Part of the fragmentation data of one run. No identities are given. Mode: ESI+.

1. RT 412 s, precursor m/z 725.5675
- moderate [8-33%]: 57.986 146.972 184.072 185.070 189.041 320.238 367.258 433.431 441.190 453.165 505.320 526.523 541.521 543.496 547.250 639.640 668.520 723.351
- major [33-100%]: 542.490 666.483 667.486 725.565

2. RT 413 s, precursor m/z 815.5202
- moderate [8-33%]: 268.088 348.293 366.363 422.952 425.393 486.291 546.371 645.426 659.336 687.315 705.222 724.643
- major [33-100%]: 158.962 352.122 423.197 425.897 436.355 507.270 608.330 693.527 742.560 815.510

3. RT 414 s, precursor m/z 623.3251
- moderate [8-33%]: 104.109 130.999 146.984 203.046 226.946 265.013 305.162 313.189 350.237 357.061 398.987 444.247 444.263 455.263 461.274 462.273 497.297 526.916 605.323
- major [33-100%]: 283.017 341.305 443.248

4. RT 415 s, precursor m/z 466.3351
- minor [0-8%]: 108.097 162.948 165.055 239.105 258.314 261.725 262.160 363.226 371.266 373.277 463.294 464.297
- moderate [8-33%]: 155.005 273.112 295.318 319.225 347.225 362.257 392.286 448.317
- major [33-100%]: 294.314 312.324

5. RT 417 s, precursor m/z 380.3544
- major [33-100%]: 114.935 121.109 130.999 181.078 194.965 195.912 210.799 212.926 214.068 218.963 228.967 233.037 237.107 245.156 253.128 257.969 263.762 291.206 293.164 318.192 323.220 328.943

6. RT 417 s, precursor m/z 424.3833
- major [33-100%]: 116.055 131.001 158.047 171.069 193.062 210.903 218.005 235.030 238.039 239.979 240.944 267.005 275.170 276.997 277.179 284.094 307.947 324.341 331.169 333.085 368.277 379.282

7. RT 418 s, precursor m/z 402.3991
- minor [0-8%]: 102.093 164.076 199.935 203.973 243.010 270.282 296.339 297.335 299.310 307.250 307.372 322.334 323.345 340.306 340.406 342.360 384.377 385.388 400.334
- moderate [8-33%]: 341.360
- major [33-100%]: 340.358 402.395

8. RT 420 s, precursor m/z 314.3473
- moderate [8-33%]: 109.106 129.013 176.025 206.145 213.934 219.950
- major [33-100%]: 121.100 128.068 130.999 132.975 145.112 151.006 158.200 169.020 173.968 191.119 203.893 205.033 233.988 246.984 284.295 314.346

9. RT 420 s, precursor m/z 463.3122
- moderate [8-33%]: 132.993 136.952 279.115 295.315 312.355 326.154 371.160 372.272 374.280 380.268 392.296 417.287 417.785 448.318 461.243 461.309 461.349 461.465
- major [33-100%]: 294.315 312.322 371.262 371.767

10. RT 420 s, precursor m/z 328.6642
- moderate [8-33%]: 109.096 110.106 179.074 216.993 228.988 240.126 246.990
- major [33-100%]: 95.087 121.058 125.017 165.060 174.057 179.029 182.094 183.107 184.077 219.953 234.055 240.099 261.063 297.987 326.380

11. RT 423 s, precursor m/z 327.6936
- major [33-100%]: 104.107 107.099 121.067 137.055 137.132 151.165 179.077 187.023 189.077 192.964 195.012 196.024 197.080 211.177 220.900 235.130 238.966 253.027 282.166 289.962 307.145 314.070

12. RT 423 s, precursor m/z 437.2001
- moderate [8-33%]: 161.066 174.939 214.126 219.163 265.153 275.087 285.248 292.218 324.855 419.227 435.292
- major [33-100%]: 151.150 165.091 217.078 243.152 291.233 295.917 306.978 362.257 375.227 402.358 437.199

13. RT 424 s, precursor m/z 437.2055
- major [33-100%]: 115.076 123.044 130.081 155.015 171.069 184.084 205.070 208.040 221.148 221.240 222.962 243.996 290.680 291.185 302.881 304.117 321.199 321.381 339.224 343.231 435.226 435.273

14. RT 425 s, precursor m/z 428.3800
- major [33-100%]: 99.079 111.118 120.975 125.004 144.101 189.027 193.081 195.170 223.033 232.034 237.128 312.310 313.161 324.323 333.303 367.380 369.242 369.292 370.309 382.188 402.234 426.213

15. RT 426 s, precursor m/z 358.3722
- major [33-100%]: 100.112 106.087 131.001 136.934 136.952 152.061 171.061 190.915 196.949 208.987 238.137 242.031 246.993 283.263 284.295 299.103 308.244 339.360 340.359 341.194 342.988 356.358

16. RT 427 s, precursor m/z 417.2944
- moderate [8-33%]: 107.084 119.085 236.141 244.142 285.117 311.293 317.100 327.243 339.188 356.257 372.260 380.265 381.294 390.296 405.034 415.288
- major [33-100%]: 293.139 362.265 362.761 371.269 371.760 380.772

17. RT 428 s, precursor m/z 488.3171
- moderate [8-33%]: 68.034 120.964 128.988 132.869 149.113 162.937 195.008 213.153 214.997 226.249 277.096 284.922 298.306 320.329 365.300 380.123 427.261 431.335 446.262
- major [33-100%]: 176.992 445.268 447.286

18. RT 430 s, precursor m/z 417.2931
- moderate [8-33%]: 120.097 132.104 150.115 214.939 276.980 282.163 284.296 298.193 311.225 321.142 340.173 370.240 371.767 372.284 375.188 382.277
- major [33-100%]: 132.100 311.290 325.241 362.266 371.268 417.298

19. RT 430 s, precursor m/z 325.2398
- moderate [8-33%]: 115.018 174.997 259.056 277.265
- major [33-100%]: 101.042 110.110 130.996 133.069 137.017 157.027 159.918 163.107 178.944 179.074 184.212 186.224 187.225 192.982 212.949 233.025 234.917 270.061

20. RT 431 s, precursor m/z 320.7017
- major [33-100%]: 112.029 130.999 139.083 151.977 161.107 163.145 179.023 185.041 193.084 215.951 227.993 231.089 233.110 246.141 247.004 265.023 267.148 275.177 276.153 301.063 319.146 319.195

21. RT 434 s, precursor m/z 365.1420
- major [33-100%]: 105.104 109.897 115.040 121.105 123.081 131.003 154.943 158.032 182.021 184.075 192.957 199.994 226.030 251.142 254.963 261.140 275.232 300.891 305.158 321.160 363.177 363.283

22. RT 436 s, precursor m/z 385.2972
- major [33-100%]: 107.086 111.074 115.033 119.080 121.063 131.008 135.042 137.097 139.106 149.099 183.917 194.112 205.042 246.147 261.182 272.916 279.162 291.226 324.331 327.347 329.206 332.171

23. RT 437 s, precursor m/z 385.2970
- major [33-100%]: 124.116 125.022 132.102 148.109 158.047 161.099 171.061 171.126 184.068 187.072 216.101 239.126 249.186 259.946 295.203 296.126 313.147 322.862 324.329 341.238 346.966 368.383

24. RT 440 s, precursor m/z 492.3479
- major [33-100%]: 109.096 155.129 193.103 220.942 233.171 237.226 261.973 265.107 270.901 293.170 305.190 312.208 317.848 320.324 355.195 361.232 376.260 403.332 416.187 429.215 463.231 471.303

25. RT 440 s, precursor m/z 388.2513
- major [33-100%]: 91.013 130.994 133.101 149.018 150.103 181.043 194.107 221.873 245.072 250.169 263.149 272.048 276.121 277.129 278.186 289.133 293.136 301.215 318.099 331.190 362.253 386.390

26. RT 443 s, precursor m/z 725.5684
- moderate [8-33%]: 146.984 155.181 184.071 242.932 344.209 398.260 503.491 523.244 543.361 543.426 543.494 544.538 567.899 615.976 623.828 659.286 667.359 667.548 668.494
- major [33-100%]: 542.488 666.481 667.483

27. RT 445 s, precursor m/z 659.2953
- major [33-100%]: 171.064 185.076 194.030 240.910 265.853 275.203 293.123 302.241 329.242 329.311 333.151 347.099 360.262 371.753 415.190 454.843 457.374 509.270 570.242 572.357 613.102 648.886

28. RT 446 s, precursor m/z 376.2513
- major [33-100%]: 102.092 112.084 128.983 147.114 148.975 155.124 164.078 164.116 165.096 191.078 204.098 205.076 222.905 226.988 232.807 233.134 258.039 264.166 296.687 297.115 316.233 335.277

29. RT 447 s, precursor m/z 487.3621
- major [33-100%]: 118.088 135.042 167.069 231.032 235.088 237.104 247.131 250.962 256.261 279.162 293.150 296.335 341.157 361.289 374.977 375.204 417.230 419.223 438.118 443.315 485.351 487.356

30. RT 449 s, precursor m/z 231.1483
- moderate [8-33%]: 109.090 137.015 195.131
- major [33-100%]: 105.016 107.010 109.065 112.027 114.949 117.015 119.006 128.967 130.999 131.046 135.022 140.043 162.042 164.989 167.038 173.056 177.129 194.998 209.059

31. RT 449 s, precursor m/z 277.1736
- moderate [8-33%]: 109.104 112.987 123.009 128.012 139.141 147.110 150.088 163.997 181.153 190.981 198.196 206.003 224.047 226.213 229.153 263.228 275.160
- major [33-100%]: 112.029 131.003 149.014 167.141 223.047

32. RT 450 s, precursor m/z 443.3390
- moderate [8-33%]: 115.042 139.115 171.069 172.137 187.062 217.060 238.112 269.101 280.149 288.899 291.156 295.151 313.196 316.849 319.203 324.282 330.991 351.156 362.246 385.234
- major [33-100%]: 353.264 443.333

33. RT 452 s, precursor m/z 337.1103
- moderate [8-33%]: 77.107 114.016 121.104 165.165 167.085 183.125 207.114 224.106 247.100 277.162 309.191 320.153
- major [33-100%]: 97.106 136.114 145.964 163.145 189.963 198.992 211.050 219.098 224.125 224.911

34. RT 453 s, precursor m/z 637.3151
- moderate [8-33%]: 109.104 220.138 221.107 281.215 304.265 305.207 308.192 348.308 354.260 355.275 378.253 393.260 413.728 420.955 515.436 525.172 545.229 634.526
- major [33-100%]: 293.187 492.979 581.229 582.219

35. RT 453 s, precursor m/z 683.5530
- minor [0-8%]: 102.936 104.107 123.106 152.068 184.094 255.176 276.066 309.096 337.177 350.799 357.196 413.288 535.306 547.134 679.420 679.487
- moderate [8-33%]: 184.075 188.091 354.266 355.268 681.432
- major [33-100%]: 353.266

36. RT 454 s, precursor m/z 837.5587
- minor [0-8%]: 151.862 154.909 175.074 200.005 328.111 377.279 459.384 460.864 464.216 505.445 506.308 510.289 523.230 533.068 554.255 578.539 628.744 674.479 725.607
- moderate [8-33%]: 509.269
- major [33-100%]: 507.269 508.273

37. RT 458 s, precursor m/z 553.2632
- moderate [8-33%]: 104.106 184.068 225.102 228.122 258.285 288.693 343.183 344.828 350.210 383.231 387.305 387.438 391.047 392.310 401.305 404.914 408.270 427.832 429.083 435.757 523.862
- major [33-100%]: 553.257

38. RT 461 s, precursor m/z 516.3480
- moderate [8-33%]: 65.074 137.131 179.065 187.058 253.112 265.953 332.037 354.884 455.275
- major [33-100%]: 99.083 107.047 123.042 157.955 176.995 188.123 195.109 237.076 260.158 295.196 400.748 407.170 473.300

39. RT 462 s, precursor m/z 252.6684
- moderate [8-33%]: 112.991 131.000 149.011 158.961 159.059 161.036 213.042
- major [33-100%]: 81.960 112.030 115.021 123.077 131.030 133.066 152.837 155.114 167.038 194.005 205.048 219.225 244.130

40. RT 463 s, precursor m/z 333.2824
- moderate [8-33%]: 97.098 123.029 133.014 146.053 169.059 173.093 175.066 180.065 186.059 194.074 201.052 205.187 225.135 233.077 240.114 256.945 295.189 302.673 317.150
- major [33-100%]: 131.005 174.968 224.127

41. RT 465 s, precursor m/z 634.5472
- minor [0-8%]: 113.139 177.095 182.193 220.794 240.021 302.249 321.178 333.277 353.855 355.255 355.283 361.859 376.233 381.295 393.094 433.232 525.167 581.233
- moderate [8-33%]: 305.272 354.267
- major [33-100%]: 304.261 353.264

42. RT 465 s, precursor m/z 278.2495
- moderate [8-33%]: 74.904 95.088 98.974 106.893 109.067 112.028 112.993 115.035 117.072 118.913 119.082 122.124 134.993 136.936 140.951 194.035 219.157 223.046 223.803 267.018
- major [33-100%]: 131.002 149.014

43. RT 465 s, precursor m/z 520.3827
- moderate [8-33%]: 134.998 140.814 145.997 175.155 176.994 180.124 198.050 208.206 221.202 286.323 310.198 364.899 367.383 391.212 423.311 447.345 455.347 504.323 517.345
- major [33-100%]: 348.358 349.358 366.378

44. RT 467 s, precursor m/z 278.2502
- moderate [8-33%]: 59.974 98.970 100.994 103.022 106.031 112.988 123.084 130.869 131.015 149.010 159.116 167.141 175.068 179.966 188.050 197.997 223.039 251.151 261.150 273.059 276.008
- major [33-100%]: 130.999

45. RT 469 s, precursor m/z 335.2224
- moderate [8-33%]: 62.937 109.098 111.063 112.989 121.098 123.046 131.000 148.122 152.107 165.063 187.094 193.095 195.114 196.091 216.063 217.749 225.135 226.135 252.900 256.215 269.157
- major [33-100%]: 224.130

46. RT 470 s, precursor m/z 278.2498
- minor [0-8%]: 98.976 175.147 229.093
- moderate [8-33%]: 57.891 81.032 90.014 95.069 95.094 111.118 112.993 121.999 122.989 131.040 132.007 134.991 142.958 148.975 149.012 150.018 151.148 223.039
- major [33-100%]: 131.000

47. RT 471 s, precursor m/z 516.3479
- moderate [8-33%]: 184.071 187.051 197.122 245.116 269.111 277.152 294.322 303.186 329.282 344.192 389.288 474.343
- major [33-100%]: 145.999 176.987 178.995 327.217 348.364 362.269 379.259 422.343 473.293 474.305

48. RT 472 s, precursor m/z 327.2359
- major [33-100%]: 67.036 115.038 124.061 131.001 136.932 144.981 149.099 149.126 157.012 170.113 171.054 176.028 192.954 193.123 195.023 203.111 233.132 236.095 246.932 252.901 301.140 319.154

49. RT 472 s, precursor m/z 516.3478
- moderate [8-33%]: 109.098 260.993 295.108 315.075 342.235 345.217 350.255 396.149 421.176
- major [33-100%]: 95.034 156.084 165.086 187.063 188.083 213.005 215.155 220.133 266.146 348.365 366.373 421.266 469.514

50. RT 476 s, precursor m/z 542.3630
- moderate [8-33%]: 123.042 131.085 136.053 143.074 147.117 211.099 217.096 288.917 315.195 351.172 353.145 376.226 439.318 499.384 505.343
- major [33-100%]: 66.020 104.110 127.152 176.993 371.757 374.372 499.313

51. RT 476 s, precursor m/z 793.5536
- moderate [8-33%]: 135.016 138.051 158.971 226.955 241.182 373.223 409.167 477.314 501.889 593.204 596.924 616.233 638.213 643.246 652.548 666.473 702.258 726.539 790.558
- major [33-100%]: 667.473 725.546 726.563

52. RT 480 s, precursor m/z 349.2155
- moderate [8-33%]: 131.014 166.066 175.150 177.126 202.954 211.062 259.940 291.143
- major [33-100%]: 110.068 125.004 149.067 150.032 169.981 177.050 184.070 185.070 198.997 240.944 251.126 257.072 262.243 264.264

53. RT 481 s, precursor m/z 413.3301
- major [33-100%]: 116.053 123.079 125.133 129.051 131.005 154.053 175.034 180.971 207.134 210.121 230.923 232.967 237.147 249.016 261.195 302.147 304.280 313.196 337.207 369.277 385.035 411.265

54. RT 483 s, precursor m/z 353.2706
- moderate [8-33%]: 112.987 122.102 123.110 125.001 135.118 154.985 171.066 177.129 184.926 193.078 205.116 211.027 215.073 243.056 264.305 265.282 351.231
- major [33-100%]: 92.893 143.003 166.063 184.076 264.266

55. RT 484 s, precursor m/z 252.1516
- moderate [8-33%]: 97.012 116.986 128.104 131.021 140.114 148.078 149.016 151.874 158.974 167.144 173.090 193.084 201.030 214.997 223.066 228.795 236.156 250.188
- major [33-100%]: 112.027 130.998 161.031 191.023

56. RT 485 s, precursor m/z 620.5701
- moderate [8-33%]: 108.087 222.146 293.136 304.257 304.308 305.272 336.202 336.243 336.284 337.105 337.138 337.229 337.269 340.290 341.233 417.360 455.339 505.360 526.505 559.161 617.243
- major [33-100%]: 339.286

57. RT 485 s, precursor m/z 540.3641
- moderate [8-33%]: 122.060 135.007 210.130 227.957 270.974 304.258 351.741 358.738 366.169 392.271 393.232 439.354 446.153 480.494 493.124 501.162 537.276 538.249 538.314
- major [33-100%]: 104.108 417.291 538.421

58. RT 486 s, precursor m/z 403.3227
- major [33-100%]: 110.097 143.109 145.983 148.090 156.054 161.946 163.066 166.066 168.029 180.073 198.991 215.119 247.146 253.147 271.743 294.182 331.005 351.659 352.394 359.262 401.307 401.652

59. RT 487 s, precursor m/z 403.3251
- major [33-100%]: 97.067 107.078 122.034 148.117 181.006 193.103 217.104 246.094 253.144 268.997 282.307 297.236 312.208 321.132 325.888 345.212 347.177 347.251 353.399 355.252 365.834 401.377

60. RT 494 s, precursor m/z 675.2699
- major [33-100%]: 133.096 158.966 184.074 197.935 264.274 284.117 306.163 315.195 321.260 333.249 356.332 393.067 429.252 452.260 525.283 581.244 582.249 615.453 638.304 659.291 672.372 673.373

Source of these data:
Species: Homo sapiens
Mass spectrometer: maXis
Preparation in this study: UPLC separation with high-resolution qTOF MS on a Bruker maXis.
Method: UPLC, Bruker maXis
Clinical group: cystic fibrosis
Material: sputum
Study: UPLC May 2014 CF Sputum
